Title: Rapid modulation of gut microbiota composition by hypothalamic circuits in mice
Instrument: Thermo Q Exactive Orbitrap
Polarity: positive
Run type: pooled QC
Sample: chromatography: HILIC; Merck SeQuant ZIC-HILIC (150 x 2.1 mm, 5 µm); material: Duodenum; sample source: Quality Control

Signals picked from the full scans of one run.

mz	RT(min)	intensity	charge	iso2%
150.058	2.45	3.3e5	-	-
405.168	2.45	3.1e5	-	-
376.219	2.45	2.9e5	-	-
544.313	2.45	2.3e5	1	-
482.329	2.45	2.2e5	1	-
480.277	2.45	1.8e5	1	-
388.153	2.45	1.7e5	-	-
450.270	2.45	1.3e5	-	-
583.290	2.45	1.1e5	-	-
812.543	2.45	1.0e5	-	-
383.229	2.45	7.2e4	-	-
308.097	2.45	6.5e4	-	-
463.221	2.45	5.8e4	-	-
134.081	2.45	5.2e4	-	-
559.377	2.45	4.9e4	-	-
256.129	2.51	9.5e5	-	-
123.085	2.51	8.2e5	1	-
161.092	2.51	3.7e5	-	-
185.092	2.51	2.6e5	-	-
434.237	2.51	2.6e5	-	-
232.129	2.51	2.0e5	-	-
540.338	2.51	2.0e5	-	-
223.169	2.51	1.6e5	-	-
327.166	2.51	1.1e5	-	-
557.361	2.51	1.1e5	-	-
287.160	2.51	1.1e5	-	-
276.144	2.51	8.7e4	-	-
814.555	2.51	5.1e4	-	-
103.955	2.51	5.1e4	-	-
216.123	2.51	4.7e4	-	-
484.313	2.57	5.3e5	1	-
147.076	2.57	4.9e5	-	-
129.066	2.57	2.4e5	-	-
626.388	2.57	9.4e4	-	-
346.143	2.57	8.8e4	-	-
385.208	2.57	8.6e4	-	-
573.356	2.57	8.2e4	-	-
387.201	2.57	4.3e4	-	-
144.982	2.62	1.8e6	-	-
118.086	2.62	1.7e6	-	-
529.294	2.62	1.1e6	1	-
202.107	2.62	8.2e5	1	-
371.228	2.62	7.4e5	1	-
321.111	2.62	7.3e5	-	-
276.101	2.62	7.1e5	-	-
512.308	2.62	6.5e5	-	-
788.543	2.62	4.7e5	1	-
105.042	2.62	4.2e5	-	-
420.245	2.62	4.1e5	1	-
146.027	2.62	4.1e5	-	-
524.344	2.62	4.1e5	-	-
769.481	2.62	3.8e5	1	-
226.144	2.62	3.0e5	-	-
790.558	2.62	2.9e5	1	-
540.426	2.62	2.8e5	-	-
292.121	2.62	2.5e5	-	-
284.160	2.62	2.3e5	-	-
411.260	2.62	2.2e5	-	-
505.232	2.62	2.2e5	-	-
303.155	2.62	2.1e5	-	-
431.249	2.62	2.1e5	-	-
375.169	2.62	1.8e5	-	-
318.165	2.62	1.6e5	-	-
348.147	2.62	1.6e5	-	-
666.384	2.62	1.5e5	-	-
387.223	2.62	1.5e5	-	-
742.537	2.62	1.4e5	-	-
344.181	2.62	1.3e5	-	-
770.568	2.62	1.2e5	-	-
534.309	2.62	1.1e5	-	-
315.137	2.62	9.6e4	-	-
337.273	2.62	8.5e4	-	-
262.128	2.62	8.1e4	-	-
245.186	2.62	8.1e4	-	-
267.171	2.62	7.0e4	-	-
100.039	2.62	6.6e4	-	-
472.276	2.62	6.3e4	-	-
222.149	2.62	5.3e4	-	-
417.180	2.62	5.1e4	-	-
548.325	2.62	4.5e4	-	-
189.087	2.68	1.1e6	-	-
510.328	2.68	4.3e5	1	-
114.055	2.68	2.6e5	-	-
276.126	2.68	2.5e5	-	-
442.265	2.68	2.0e5	-	-
150.077	2.68	1.9e5	-	-
340.259	2.68	1.8e5	-	-
139.050	2.68	1.7e5	-	-
173.085	2.68	1.6e5	-	-
263.085	2.68	1.4e5	-	-
395.181	2.68	1.4e5	-	-
205.064	2.68	1.2e5	-	-
282.082	2.68	1.2e5	-	-
628.404	2.68	9.9e4	-	-
142.086	2.68	7.5e4	-	-
234.133	2.68	5.5e4	-	-
152.054	2.73	2.8e5	-	-
513.298	2.73	2.6e5	1	-
367.153	2.73	2.2e5	-	-
430.295	2.73	2.0e5	-	-
438.269	2.73	1.9e5	-	-
448.305	2.73	1.8e5	-	-
294.082	2.73	8.8e4	-	-
309.075	2.73	8.6e4	-	-
360.176	2.73	8.3e4	-	-
136.112	2.73	4.8e4	-	-
416.213	2.79	1.4e6	1	-
130.050	2.79	1.4e6	1	13
433.240	2.79	4.9e5	1	-
300.191	2.79	3.0e5	-	-
498.325	2.79	2.9e5	1	-
316.186	2.79	2.7e5	-	-
245.095	2.79	2.2e5	-	-
335.212	2.79	2.0e5	-	-
346.196	2.79	1.2e5	-	-
171.076	2.79	1.2e5	-	-
532.294	2.79	7.6e4	-	-
81.048	2.79	4.1e4	-	-
184.060	2.84	9.7e5	1	-
228.086	2.84	8.1e5	-	-
294.206	2.84	7.0e5	-	-
108.068	2.84	5.4e5	-	-
145.032	2.84	4.5e5	-	-
201.123	2.84	3.9e5	-	-
659.339	2.84	3.4e5	-	-
189.123	2.84	2.4e5	-	-
718.537	2.84	2.0e5	1	-
175.107	2.84	1.7e5	-	-
518.281	2.84	1.6e5	-	-
462.233	2.84	1.4e5	-	-
746.568	2.84	1.3e5	1	-
308.221	2.84	1.2e5	-	-
350.170	2.84	1.1e5	-	-
415.218	2.84	1.1e5	-	-
388.207	2.84	9.6e4	-	-
380.192	2.84	8.0e4	-	-
166.050	2.84	7.9e4	-	-
171.113	2.84	7.6e4	-	-
494.257	2.84	6.2e4	-	-
181.097	2.84	5.8e4	-	-
81.064	2.84	4.6e4	-	-
164.107	2.84	4.4e4	-	-
147.984	2.84	4.1e4	-	-
325.212	2.89	1.5e6	1	-
290.116	2.89	1.3e6	-	-
229.118	2.89	6.0e5	1	-
163.058	2.89	5.3e5	-	-
327.100	2.89	4.0e5	-	-
661.355	2.89	3.3e5	-	-
428.250	2.89	3.2e5	1	-
675.333	2.89	2.4e5	1	-
347.138	2.89	2.4e5	-	-
83.040	2.89	2.4e5	-	-
203.103	2.89	2.3e5	-	-
83.080	2.89	2.2e5	-	-
163.056	2.89	2.1e5	-	-
114.037	2.89	2.0e5	-	-
116.053	2.89	1.8e5	-	-
431.232	2.89	1.7e5	-	-
165.062	2.89	1.6e5	-	-
212.091	2.89	1.6e5	-	-
122.027	2.89	1.3e5	-	-
627.369	2.89	1.1e5	1	-
403.199	2.89	9.2e4	-	-
122.060	2.89	9.0e4	-	-
228.123	2.89	8.9e4	-	-
203.139	2.89	5.7e4	-	-
83.067	2.89	5.5e4	-	-
192.032	2.89	4.5e4	-	-
116.107	2.89	4.2e4	-	-
132.102	2.95	1.9e6	-	-
130.086	2.95	1.7e6	-	-
482.293	2.95	1.7e6	1	-
100.076	2.95	1.0e6	-	-
74.096	2.95	8.9e5	-	-
326.134	2.95	4.5e5	-	-
83.058	2.95	4.5e5	-	-
371.192	2.95	3.6e5	-	-
382.440	2.95	2.0e5	-	-
528.317	2.95	1.2e5	-	-
81.047	2.95	1.1e5	-	-
108.081	2.95	1.1e5	-	-
82.053	2.95	9.4e4	-	-
513.335	2.95	8.8e4	-	-
106.052	2.95	8.1e4	-	-
151.075	2.95	5.6e4	-	-
148.042	2.95	5.0e4	-	-
120.102	2.95	4.4e4	-	-
80.037	2.95	4.4e4	-	-
111.092	2.95	3.9e4	-	-
233.113	3.00	9.2e5	-	-
102.091	3.00	8.3e5	-	-
215.102	3.00	6.1e5	-	-
272.160	3.00	5.7e5	-	-
210.149	3.00	5.6e5	-	-
120.065	3.00	3.7e5	-	-
317.189	3.00	3.6e5	-	-
343.197	3.00	3.5e5	1	-
263.069	3.00	2.1e5	-	-
416.227	3.00	2.1e5	-	-
147.076	3.00	1.7e5	-	-
138.066	3.00	1.3e5	-	-
243.134	3.00	1.0e5	-	-
294.227	3.00	7.1e4	-	-
110.020	3.00	6.7e4	-	-
173.092	3.00	5.0e4	-	-
71.060	3.00	4.9e4	-	-
126.055	3.06	2.0e5	-	-
375.129	3.06	1.5e5	-	-
208.154	3.06	1.5e5	-	-
101.071	3.06	8.8e4	-	-
360.362	3.11	1.6e6	-	-
137.046	3.11	9.2e5	-	-
91.051	3.11	8.7e5	-	-
83.063	3.11	8.0e5	-	-
318.315	3.11	6.9e5	-	-
84.057	3.11	6.7e5	-	-
83.081	3.11	6.6e5	-	-
286.176	3.11	2.8e5	-	-
242.284	3.11	1.5e5	-	-
83.065	3.11	1.3e5	-	-
198.076	3.11	1.0e5	-	-
143.081	3.11	9.0e4	-	-
330.299	3.11	8.6e4	-	-
157.097	3.11	8.6e4	-	-
131.081	3.11	7.0e4	-	-
107.060	3.11	5.4e4	-	-
208.119	3.11	4.1e4	-	-
76.074	3.17	1.4e6	-	-
276.268	3.17	1.2e6	-	-
91.052	3.17	9.5e5	-	-
290.284	3.17	9.2e5	-	-
134.095	3.17	8.8e5	-	-
497.275	3.17	2.7e5	-	-
616.327	3.17	7.3e4	-	-
226.164	3.17	6.4e4	-	-
195.088	3.17	4.9e4	-	-
375.187	3.22	6.8e5	-	-
496.309	3.22	5.1e5	1	-
288.155	3.22	1.2e5	-	-
212.139	3.27	6.9e4	-	-
155.081	3.27	4.2e4	-	-
514.283	3.33	1.2e6	1	-
496.272	3.33	1.1e6	-	-
100.076	3.33	1.0e6	-	-
304.150	3.33	2.9e5	-	-
240.069	3.33	2.3e5	-	-
152.071	3.33	1.3e5	-	-
527.369	3.33	1.2e5	-	-
252.159	3.33	7.9e4	-	-
406.294	3.33	4.2e4	-	-
103.063	3.38	5.2e5	-	-
560.336	3.38	3.9e5	-	-
529.294	3.38	3.8e5	1	-
698.353	3.38	1.3e5	1	-
290.154	3.38	9.2e4	-	-
201.087	3.38	8.2e4	-	-
435.190	3.38	8.0e4	-	-
443.371	3.38	5.5e4	-	-
409.313	3.38	4.5e4	-	-
198.124	3.38	4.1e4	-	-
170.117	3.43	1.5e6	1	-
515.315	3.43	1.4e6	1	-
320.127	3.43	8.3e5	-	-
224.083	3.43	6.0e5	-	-
370.368	3.43	4.4e5	-	-
357.213	3.43	3.6e5	-	-
714.506	3.43	2.7e5	1	-
210.149	3.43	2.5e5	-	-
480.277	3.43	2.2e5	-	-
498.290	3.43	2.2e5	-	-
742.537	3.43	1.6e5	1	-
401.203	3.43	1.4e5	-	-
428.352	3.43	1.3e5	-	-
113.071	3.43	1.2e5	-	-
303.172	3.43	1.2e5	-	-
397.244	3.43	1.2e5	-	-
350.162	3.43	1.0e5	-	-
227.102	3.43	9.7e4	-	-
61.026	3.43	9.1e4	-	-
403.218	3.43	6.3e4	-	-
357.176	3.43	4.9e4	-	-
423.198	3.49	1.7e6	1	8
368.352	3.49	9.4e5	1	-
240.036	3.49	7.8e5	-	-
190.071	3.49	6.6e5	-	-
486.233	3.49	4.9e5	-	-
283.103	3.49	4.0e5	-	-
176.038	3.49	1.7e5	-	-
208.064	3.49	1.0e5	-	-
382.331	3.49	5.7e4	-	-
348.326	3.49	4.6e4	-	-
203.139	3.49	4.0e4	-	-
366.336	3.54	1.6e6	1	-
104.053	3.54	4.6e5	-	-
272.124	3.54	3.7e5	-	-
320.294	3.54	3.7e5	1	-
232.181	3.54	3.7e5	-	-
340.320	3.54	2.5e5	-	-
148.060	3.54	2.2e5	-	-
240.159	3.54	2.0e5	-	-
126.066	3.54	1.9e5	-	-
364.320	3.54	1.6e5	-	-
395.167	3.54	1.3e5	-	-
134.027	3.54	1.1e5	-	-
207.185	3.54	8.2e4	-	-
244.129	3.54	8.0e4	-	-
656.397	3.54	7.6e4	-	-
471.306	3.54	7.0e4	-	-
700.335	3.54	4.1e4	-	-
130.086	3.60	1.4e6	-	-
118.086	3.60	1.1e6	-	-
100.076	3.60	9.6e5	-	-
258.279	3.60	8.8e5	-	-
74.096	3.60	7.6e5	-	-
180.138	3.60	5.9e5	1	-
102.091	3.60	5.5e5	-	-
256.263	3.60	2.8e5	-	-
358.331	3.60	2.6e5	-	-
328.248	3.60	2.6e5	-	-
314.305	3.60	1.5e5	-	-
367.238	3.60	1.5e5	-	-
444.383	3.60	1.3e5	-	-
716.520	3.60	9.3e4	1	-
263.069	3.60	8.5e4	-	-
373.208	3.60	7.4e4	-	-
588.298	3.60	7.2e4	-	-
475.239	3.60	4.5e4	-	-
132.102	3.65	1.8e6	-	-
353.083	3.65	1.6e6	1	7
428.388	3.65	1.5e6	1	-
90.055	3.65	1.1e6	-	-
228.232	3.65	4.8e5	-	-
140.071	3.65	4.7e5	-	-
454.265	3.65	3.8e5	1	-
60.045	3.65	3.7e5	-	-
371.228	3.65	3.5e5	1	-
690.506	3.65	3.4e5	1	10
343.197	3.65	2.9e5	-	-
718.537	3.65	2.9e5	1	-
148.038	3.65	2.8e5	-	-
148.049	3.65	2.8e5	-	-
144.066	3.65	2.1e5	-	-
331.161	3.65	2.1e5	-	-
393.151	3.65	1.6e5	-	-
240.123	3.65	1.6e5	-	-
148.035	3.65	1.3e5	-	-
240.196	3.65	1.2e5	-	-
486.292	3.65	1.1e5	-	-
286.139	3.65	9.2e4	-	-
302.171	3.65	8.3e4	-	-
193.170	3.65	8.2e4	-	-
276.101	3.65	7.5e4	-	-
759.434	3.65	6.9e4	-	-
148.090	3.65	6.6e4	-	-
512.267	3.65	6.1e4	-	-
534.328	3.65	5.4e4	-	-
661.318	3.65	5.1e4	-	-
386.362	3.65	4.7e4	-	-
444.245	3.65	3.9e4	-	-
230.248	3.71	1.7e6	-	-
414.372	3.71	1.6e6	1	-
125.096	3.71	8.6e5	1	-
647.339	3.71	7.0e5	1	9
115.050	3.71	4.9e5	-	-
426.373	3.71	4.0e5	1	-
131.016	3.71	3.8e5	-	-
257.113	3.71	3.7e5	-	-
194.118	3.71	1.8e5	-	-
154.122	3.71	1.7e5	-	-
442.367	3.71	1.6e5	-	-
144.175	3.71	9.8e4	-	-
102.037	3.71	9.6e4	-	-
103.955	3.71	8.8e4	-	-
189.069	3.71	5.9e4	-	-
141.113	3.71	5.5e4	-	-
178.159	3.71	5.2e4	-	-
112.076	3.71	4.4e4	-	-
221.110	3.76	9.4e5	-	-
83.058	3.76	5.2e5	-	-
234.079	3.76	3.9e5	-	-
289.227	3.76	2.7e5	-	-
152.107	3.76	2.1e5	-	-
412.357	3.76	1.6e5	-	-
424.357	3.76	9.0e4	-	-
154.061	3.76	7.5e4	-	-
182.190	3.82	1.2e6	-	-
306.111	3.82	5.5e5	1	-
446.224	3.82	4.1e5	1	-
286.176	3.82	2.0e5	-	-
402.198	3.82	1.5e5	-	-
83.081	3.82	1.5e5	-	-
498.324	3.82	1.5e5	-	-
316.186	3.82	1.0e5	-	-
81.042	3.82	9.4e4	-	-
463.252	3.82	7.4e4	-	-
419.224	3.82	6.4e4	-	-
393.223	3.82	6.0e4	-	-
196.133	3.82	4.6e4	-	-
416.388	3.88	4.0e5	1	-
